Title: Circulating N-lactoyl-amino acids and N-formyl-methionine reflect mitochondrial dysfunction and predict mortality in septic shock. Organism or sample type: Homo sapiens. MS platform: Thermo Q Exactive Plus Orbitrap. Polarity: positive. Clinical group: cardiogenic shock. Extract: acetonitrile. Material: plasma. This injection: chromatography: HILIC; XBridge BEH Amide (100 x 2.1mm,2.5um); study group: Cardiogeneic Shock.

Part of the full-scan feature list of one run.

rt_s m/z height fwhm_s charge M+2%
329 572.761 2.3e5 13 - -
329 670.758 2.0e5 8 - -
329 826.775 1.9e5 5 - -
329 854.655 1.6e5 5 - -
329 722.727 1.5e5 5 - -
329 123.920 1.4e5 13 - -
329 121.916 1.2e5 10 - -
329 333.097 1.2e5 8 - -
329 338.869 9.6e4 7 - -
329 138.993 7.3e4 10 - -
330 77.927 5.5e5 13 - -
330 136.886 4.3e5 10 - -
330 234.796 1.5e5 10 - -
330 634.784 1.5e5 7 - -
330 176.796 1.1e5 14 - -
330 222.900 1.0e5 12 - -
330 512.739 9.6e4 14 - -
332 464.906 1.1e6 6 - -
332 655.851 8.2e5 6 - -
332 324.918 5.9e5 5 - -
332 221.933 5.6e5 6 - -
332 689.889 5.4e5 3 - -
332 178.880 4.4e5 15 - -
332 461.896 4.3e5 6 - -
332 657.852 3.9e5 5 - -
332 698.796 3.9e5 5 - -
332 559.873 3.9e5 6 - -
332 132.066 3.7e5 6 - -
332 464.887 3.5e5 5 - -
332 756.838 3.5e5 6 - -
332 368.926 3.4e5 6 - -
332 303.879 3.2e5 6 - -
332 660.837 3.0e5 6 - -
332 796.774 2.9e5 6 - -
332 600.819 2.8e5 5 - -
332 136.929 2.4e5 9 - -
332 758.837 2.3e5 5 - -
332 176.865 2.3e5 15 - -
332 518.874 2.3e5 5 - -
332 504.841 2.2e5 6 - -
332 140.918 2.1e5 14 - -
332 153.003 2.0e5 6 - -
332 695.784 2.0e5 7 - -
332 854.815 1.7e5 5 - -
332 616.851 1.7e5 3 - -
332 564.843 1.6e5 5 - -
332 753.827 1.5e5 5 - -
332 466.904 1.3e5 6 - -
332 798.751 1.2e5 5 - -
332 416.855 1.1e5 10 - -
333 138.920 1.1e6 16 - -
333 592.921 1.0e6 5 - -
333 589.911 8.8e5 5 - -
333 319.910 8.3e5 6 - -
333 491.934 7.5e5 5 - -
333 494.944 7.3e5 5 - -
333 300.989 6.6e5 5 - -
333 306.889 6.5e5 6 - -
333 401.856 6.3e5 6 - -
333 502.843 6.1e5 6 - -
333 292.970 5.8e5 5 - -
333 297.978 5.7e5 5 - -
333 176.867 5.7e5 15 - -
333 395.954 5.5e5 5 - -
333 366.911 5.2e5 6 - -
333 390.947 4.8e5 5 - -
333 406.864 4.6e5 6 - -
333 136.922 4.0e5 14 - -
333 92.062 3.7e5 5 - -
333 562.863 3.5e5 5 - -
333 226.941 3.1e5 5 - -
333 406.845 2.9e5 5 - -
333 420.897 2.7e5 6 - -
333 348.957 2.5e5 6 - -
333 499.833 2.5e5 5 - -
333 363.900 2.4e5 5 - -
333 136.996 2.4e5 14 - -
333 98.926 2.4e5 18 - -
333 362.855 2.3e5 6 - -
333 321.908 2.3e5 5 - -
333 136.954 2.3e5 7 - -
333 559.853 2.1e5 5 - -
333 410.048 2.1e5 3 - -
333 196.060 1.9e5 5 - -
333 504.822 1.8e5 5 - -
333 403.854 1.7e5 5 - -
333 270.950 1.6e5 5 - -
333 597.809 1.6e5 6 - -
333 602.818 1.5e5 5 - -
333 461.877 1.5e5 5 - -
333 136.022 1.1e5 12 - -
333 178.865 1.1e5 12 - -
333 176.849 1.1e5 13 - -
333 79.925 9.8e4 13 - -
333 176.902 7.9e4 14 - -
333 193.910 7.7e4 12 - -
334 152.022 1.1e6 5 - -
334 246.004 9.2e5 6 - -
334 308.984 8.7e5 5 - -
334 213.005 7.9e5 5 - -
